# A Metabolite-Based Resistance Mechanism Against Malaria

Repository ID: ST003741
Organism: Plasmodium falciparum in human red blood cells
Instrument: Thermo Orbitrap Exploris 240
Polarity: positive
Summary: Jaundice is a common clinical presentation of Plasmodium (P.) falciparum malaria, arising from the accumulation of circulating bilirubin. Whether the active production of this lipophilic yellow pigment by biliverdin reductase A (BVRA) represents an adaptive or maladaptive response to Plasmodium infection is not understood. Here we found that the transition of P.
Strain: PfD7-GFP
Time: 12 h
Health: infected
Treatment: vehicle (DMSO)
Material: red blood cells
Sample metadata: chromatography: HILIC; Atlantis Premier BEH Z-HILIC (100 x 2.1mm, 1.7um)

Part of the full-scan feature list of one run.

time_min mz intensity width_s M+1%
10.28 118.086 4.2e5 62 -
10.30 113.107 3.3e5 47 -
10.30 365.105 8.0e4 12 -
10.32 150.013 7.8e4 7 -
10.33 194.117 2.7e5 12 -
10.41 245.113 1.8e5 10 12
10.44 276.155 7.2e4 8 14
10.46 189.134 1.3e5 9 8
10.47 195.154 9.9e4 10 -
10.50 247.057 1.7e5 6 -
10.55 194.117 2.5e5 7 -
10.55 384.187 1.8e5 9 17
10.58 593.344 7.5e4 17 67
10.61 433.092 1.4e5 9 20
10.61 427.075 9.1e4 9 16
10.62 255.100 3.7e5 8 8
10.62 365.105 1.8e5 8 13
10.62 344.090 1.2e5 8 13
10.62 449.066 7.0e4 9 -
10.64 323.144 3.2e5 8 14
10.64 345.126 7.1e4 8 -
10.67 194.117 2.6e5 14 -
10.70 217.061 7.9e4 7 -
10.75 292.102 9.7e4 7 -
10.76 274.092 4.2e5 7 13
10.76 314.084 1.7e5 7 11
10.78 104.107 3.0e5 4 -
10.78 137.045 1.5e5 10 -
10.84 198.084 1.6e5 9 -
10.85 176.103 5.1e5 9 8
10.85 159.076 1.4e5 10 8
10.90 370.051 1.5e5 15 12
10.92 194.117 2.8e5 5 -
10.92 214.058 1.2e5 6 -
10.95 207.998 1.4e5 12 -
10.95 263.082 1.1e5 9 -
10.95 361.059 8.7e4 11 18
10.96 218.124 1.4e5 6 -
10.96 524.282 1.1e5 7 28
10.96 148.065 1.1e5 6 -
10.96 227.033 1.0e5 12 15
10.96 277.061 8.3e4 8 -
10.98 192.024 4.6e5 8 6
10.98 517.059 1.1e5 6 24
10.98 373.014 9.5e4 9 -
10.98 348.024 8.2e4 8 -
10.98 431.027 7.1e4 9 -
10.98 841.499 6.2e4 6 -
10.98 502.095 6.1e4 7 -
10.99 84.044 5.6e5 7 5
10.99 102.055 4.0e5 6 5
10.99 333.060 2.4e5 8 13
10.99 351.033 1.6e5 8 -
10.99 495.077 1.5e5 6 17
10.99 480.113 1.2e5 6 18
10.99 352.030 1.2e5 6 -
10.99 231.097 1.1e5 17 -
10.99 170.042 7.5e4 7 -
10.99 797.052 6.7e4 7 -
10.99 353.028 6.3e4 7 -
11.01 142.938 8.3e4 25 -
11.01 890.763 7.2e4 3 -
11.01 355.042 6.6e4 12 -
11.01 374.012 6.5e4 9 -
11.01 311.973 6.4e4 12 -
11.02 147.076 1.0e5 10 -
11.02 841.277 9.3e4 6 -
11.02 455.153 7.8e4 9 -
11.02 399.186 6.1e4 7 -
11.04 233.160 1.5e5 7 -
11.04 439.179 1.1e5 10 18
11.05 113.107 3.2e5 40 -
11.07 397.205 9.7e4 7 17
11.10 216.063 5.1e5 8 6
11.10 238.045 1.5e5 8 -
11.22 194.117 2.5e5 11 -
11.27 369.075 9.4e4 8 -
11.27 450.022 7.4e4 14 -
11.28 375.321 8.8e4 99 -
11.30 88.075 2.1e5 104 -
11.30 288.101 8.4e4 6 -
11.32 198.123 5.0e5 10 -
11.32 368.028 1.1e5 12 -
11.33 346.037 1.0e5 10 15
11.33 409.153 9.6e4 7 24
11.33 890.764 8.6e4 4 -
11.35 637.156 3.3e5 7 25
11.35 352.054 2.4e5 12 12
11.35 309.088 1.9e5 7 -
11.35 659.138 9.0e4 7 22
11.35 890.587 8.5e4 7 -
11.35 179.048 7.4e4 9 -
11.35 364.010 6.7e4 8 -
11.38 194.117 2.5e5 10 -
11.38 206.653 1.2e5 5 -
11.38 841.166 8.2e4 7 -
11.38 374.036 6.2e4 14 -
11.39 890.705 7.5e4 13 -
11.39 890.646 7.2e4 7 -
11.49 309.129 1.6e5 7 13
11.49 252.107 1.4e5 6 -
11.49 797.053 6.1e4 7 -
11.50 194.117 2.4e5 5 -
11.50 156.149 1.4e5 11 10
11.53 457.168 9.0e4 9 25
11.58 179.630 9.1e4 5 -
11.59 474.103 2.1e5 7 13
11.65 74.095 7.3e4 24 -
11.72 146.165 4.6e5 28 -
11.72 113.107 3.2e5 6 -
11.73 891.058 6.6e4 8 -
11.75 890.823 1.3e5 7 -
11.75 841.111 1.1e5 5 -
11.76 890.941 9.7e4 5 -
11.76 797.264 9.3e4 4 -
11.76 796.947 6.6e4 10 -
11.78 446.260 1.3e5 8 21
11.78 797.370 7.9e4 6 -
11.78 223.634 7.6e4 8 -
11.78 180.131 7.2e4 9 -
11.78 215.148 6.1e4 6 -
11.79 113.107 2.9e5 4 -
11.79 358.246 2.1e5 14 -
11.79 357.264 1.3e5 14 -
11.79 357.261 1.1e5 13 -
11.79 253.085 6.9e4 7 -
11.81 490.250 8.4e4 7 20
11.81 841.556 8.1e4 16 -
11.81 309.129 7.5e4 7 -
11.84 303.067 9.0e4 6 -
11.84 179.627 6.3e4 11 -
11.85 214.647 4.0e5 11 23
11.85 393.017 2.1e5 17 11
11.85 428.286 9.9e4 12 24
11.85 428.027 9.7e4 17 -
11.87 697.100 5.0e5 10 23
11.87 137.045 4.4e5 16 -
11.88 132.102 4.2e5 388 -
11.88 178.008 1.1e5 13 -
11.88 520.038 8.5e4 9 -
11.88 432.056 6.7e4 7 -
11.88 486.104 6.5e4 8 -
11.90 482.091 5.1e5 7 17
11.90 719.082 2.1e5 10 24
11.90 138.058 1.1e5 7 -
11.90 797.105 9.4e4 6 -
11.91 387.009 2.7e5 16 -
11.91 194.117 2.5e5 29 -
11.93 205.081 1.2e5 6 -
11.93 350.051 9.8e4 12 -
11.93 890.528 8.1e4 4 -
11.95 408.991 8.9e4 18 -
11.96 336.139 2.0e5 6 14
11.98 88.075 2.1e5 17 -
11.99 249.108 1.7e5 7 -
12.04 167.154 5.5e5 4 -
12.04 72.081 5.5e5 8 -
12.04 102.127 4.8e5 64 -
12.04 143.154 3.9e5 4 -
12.04 182.165 3.3e5 5 -
12.04 100.112 2.5e5 214 -
12.04 116.107 2.3e5 4 -
12.04 114.091 2.2e5 10 -
12.04 284.206 2.2e5 9 -
12.04 156.149 2.1e5 4 -
12.04 117.138 2.0e5 4 -
12.04 157.133 1.9e5 5 -
12.04 240.180 1.7e5 15 -
12.04 144.138 1.6e5 4 -
12.04 210.196 1.6e5 6 -
12.04 159.149 1.6e5 4 -
12.04 145.170 1.4e5 4 -
12.04 75.093 1.2e5 4 -
12.04 185.164 1.0e5 4 -
12.04 158.165 1.0e5 4 -
12.04 141.138 9.1e4 4 -
12.04 89.107 7.7e4 12 -
12.04 98.096 7.6e4 6 -
12.04 118.122 7.3e4 18 -
12.04 212.212 6.6e4 9 -
12.05 206.653 2.0e5 14 -
12.05 890.940 1.1e5 6 -
12.07 504.123 2.6e5 10 20
12.08 203.223 2.1e5 9 12
12.08 184.078 1.3e5 8 -
12.08 258.001 1.0e5 10 -
12.08 526.105 1.0e5 9 -
12.08 216.014 8.3e4 8 -
12.10 194.117 3.6e5 6 -
12.10 115.088 2.8e5 10 -
12.10 194.032 1.8e5 6 -
12.10 200.040 1.7e5 10 -
12.10 161.093 1.3e5 10 -
12.10 799.211 8.8e4 9 -
12.10 217.104 8.4e4 47 -
12.11 619.018 2.6e5 34 -
12.11 157.073 2.1e5 10 -
12.11 274.103 1.5e5 6 -
12.11 254.993 1.5e5 11 -
12.11 111.055 9.9e4 15 -
12.11 240.029 9.2e4 11 -
12.11 189.152 6.5e4 11 -
12.13 118.086 4.4e5 23 6
12.13 619.687 1.4e5 33 -
12.13 260.196 7.0e4 6 -
12.13 893.410 6.2e4 7 -
12.15 490.250 3.9e5 7 20
12.15 156.072 1.3e5 10 -
12.15 156.080 1.2e5 11 -
12.15 306.129 1.1e5 7 -
12.15 74.095 1.0e5 11 -
12.15 344.227 8.6e4 153 -
12.16 189.153 1.9e5 6 -
12.16 305.303 1.9e5 364 -
12.16 757.149 1.4e5 15 -
12.16 73.791 1.4e5 4 -
12.16 757.501 7.3e4 6 -
12.18 194.117 3.9e5 7 -
12.18 189.165 3.6e5 7 -
12.18 839.108 6.9e4 7 -
12.18 894.113 6.6e4 7 -
12.19 892.116 9.8e4 8 -
12.19 799.316 8.6e4 18 -
12.19 797.422 6.6e4 7 -
12.21 118.086 4.5e5 4 -
12.21 130.086 4.0e5 9 9
12.21 891.059 1.6e5 13 -
12.21 841.666 1.3e5 5 -
12.21 191.066 1.0e5 7 -
12.21 796.840 9.5e4 4 -
12.21 841.000 7.3e4 11 -
12.21 468.389 6.5e4 112 -
12.21 893.701 6.2e4 11 -
12.21 894.053 6.1e4 4 -
12.22 708.079 1.1e5 9 22
12.22 757.200 9.5e4 17 -
12.24 130.159 3.2e5 344 -
12.24 890.941 2.7e5 10 -
12.24 797.317 1.8e5 5 -
12.24 574.093 1.8e5 8 -
12.24 843.498 7.9e4 13 -
12.25 796.947 2.2e5 12 -
12.25 172.071 8.8e4 11 -
12.25 84.081 8.5e4 13 -
12.27 194.117 3.5e5 8 -
12.27 664.145 1.3e5 10 -
12.27 840.387 8.6e4 15 -
12.28 797.370 1.5e5 7 -
12.28 300.201 1.4e5 221 -
12.28 757.451 1.1e5 7 -
12.28 896.644 8.9e4 6 -
12.28 301.152 7.0e4 5 -
12.30 619.352 2.4e5 34 -
12.30 841.111 1.8e5 14 -
12.30 383.149 1.8e5 8 17
12.30 683.088 1.8e5 8 47
12.30 702.072 1.6e5 14 28
12.30 889.881 1.3e5 6 -
12.30 656.882 1.2e5 12 -
12.30 251.185 7.9e4 211 -
12.31 73.902 3.7e5 7 -
12.31 335.063 3.5e5 7 16
12.31 797.105 3.3e5 5 -
12.31 228.195 2.9e5 8 15
12.31 292.058 2.0e5 7 -
12.31 170.117 1.9e5 7 -
12.31 375.198 1.7e5 7 -
12.31 188.128 1.5e5 7 -
12.31 799.158 1.1e5 13 -
12.31 843.721 1.0e5 11 -
12.31 333.063 9.9e4 7 -
12.31 843.444 8.5e4 8 77
12.31 843.833 8.0e4 10 -
12.31 147.076 7.5e4 7 -
12.31 890.410 7.5e4 14 -
12.31 276.195 7.5e4 6 -
12.31 166.030 7.0e4 5 -
12.31 893.352 6.8e4 18 -
12.31 388.253 6.1e4 36 -
12.33 239.106 3.6e5 7 -
12.33 841.501 3.0e5 7 -
12.33 757.300 2.6e5 5 -
12.33 657.372 1.5e5 10 71
12.33 891.117 1.3e5 8 -
12.33 256.175 1.2e5 250 -
12.33 840.442 8.9e4 12 -
12.33 168.069 8.6e4 9 -
12.33 840.496 8.3e4 5 112
12.33 438.378 8.0e4 143 -
12.33 617.179 8.0e4 13 -
12.33 894.113 7.7e4 7 -
12.33 542.067 7.2e4 8 -
12.33 857.468 6.4e4 7 -
12.33 198.089 6.2e4 7 -
12.33 122.081 6.2e4 9 -
12.34 306.129 3.5e5 7 13
12.34 797.158 3.1e5 6 -
12.34 890.646 2.9e5 20 14
12.34 425.196 1.2e5 9 -
12.34 796.367 1.1e5 6 -
12.34 757.251 1.0e5 10 -
12.34 247.093 8.7e4 7 -
12.34 287.080 8.2e4 103 -
12.34 796.789 7.6e4 10 -
12.34 844.441 7.3e4 11 -
12.34 148.060 7.2e4 12 -
12.34 893.293 6.6e4 8 -
12.34 273.138 6.5e4 13 -
12.34 620.021 6.3e4 15 -
12.36 796.895 1.6e5 12 -
12.36 136.061 1.6e5 212 -
12.36 843.667 1.1e5 14 -
12.36 841.723 9.6e4 10 86
12.36 841.777 6.4e4 20 -
12.38 797.053 3.1e5 9 -
12.38 841.612 1.8e5 7 -
12.38 298.150 1.4e5 11 -
12.38 621.855 8.5e4 17 -
12.38 234.087 7.9e4 9 -
12.38 840.222 7.4e4 4 -
12.38 360.224 6.7e4 8 -
12.39 205.154 2.3e5 7 -
12.39 522.202 1.4e5 7 -
12.39 263.052 1.3e5 15 -
12.39 253.082 9.9e4 9 -
12.41 799.104 8.5e4 7 -
12.41 802.261 6.9e4 3 -
12.42 194.117 3.4e5 7 -
12.42 843.611 8.3e4 14 -
12.42 799.474 8.0e4 7 -
12.44 278.080 4.7e5 7 9
12.45 606.083 8.0e4 24 -
12.47 841.667 1.5e5 4 -
12.47 721.239 7.5e4 4 -
12.47 797.423 7.0e4 7 -
12.47 371.036 6.6e4 21 -
12.49 757.401 1.2e5 7 -
12.53 194.117 3.6e5 20 -
12.55 759.451 6.4e4 4 -
12.58 74.097 2.9e5 4 -
12.59 274.103 1.5e5 7 -
12.59 843.944 6.5e4 14 -
12.61 103.123 8.0e4 66 -
12.61 796.315 7.1e4 16 -
12.67 796.263 7.2e4 4 -
12.69 276.119 2.4e5 6 -
12.69 843.889 7.5e4 14 -
12.70 114.055 1.3e5 97 -
12.70 759.350 6.3e4 16 -
12.72 191.066 1.1e5 14 -
12.72 842.611 7.3e4 10 -
12.73 843.833 6.4e4 7 -
12.75 757.101 1.3e5 5 -
12.76 167.012 4.4e5 336 -
12.76 721.287 7.1e4 17 -
12.76 842.332 6.4e4 9 86
12.76 893.411 6.1e4 23 -
12.78 171.149 2.9e5 403 12
12.78 213.090 1.5e5 7 -
12.79 725.400 8.2e4 19 -
12.79 843.387 6.9e4 19 -
12.81 243.157 1.6e5 10 21
12.83 263.087 8.0e4 10 -
12.83 846.719 6.9e4 10 -
12.84 796.948 2.9e5 13 -
12.84 614.346 1.9e5 25 -
12.84 842.167 6.3e4 12 -
12.86 843.890 1.3e5 4 -
12.86 799.528 7.5e4 6 -
12.87 890.882 2.9e5 37 14
12.87 799.369 1.1e5 8 -
12.87 842.555 1.1e5 10 -
12.87 796.790 7.6e4 12 -
12.89 799.158 8.6e4 22 -
12.89 219.134 8.6e4 7 -
12.89 843.499 7.7e4 24 -
12.89 796.209 6.2e4 12 -
12.90 891.059 2.3e5 4 -
12.90 757.501 9.7e4 11 -
12.90 799.105 7.7e4 15 -
12.92 890.705 4.4e5 21 -
12.92 203.223 2.2e5 9 -
12.92 797.421 1.1e5 14 -
12.92 759.401 1.1e5 10 -
12.92 893.234 9.5e4 5 -
12.92 891.235 7.9e4 19 -
12.92 892.880 7.1e4 11 -
12.93 797.159 3.4e5 11 -
12.93 796.842 2.2e5 5 -
12.93 129.138 1.5e5 15 -
12.93 840.609 9.0e4 9 -
12.93 843.443 8.7e4 34 -
12.93 893.176 8.0e4 23 80
12.93 164.008 7.2e4 17 -
12.95 851.971 1.1e5 16 -
12.95 147.162 9.9e4 10 -
12.95 74.098 9.6e4 17 -
12.95 498.255 8.8e4 7 -
12.96 799.053 1.1e5 8 -
12.96 843.555 1.0e5 11 -
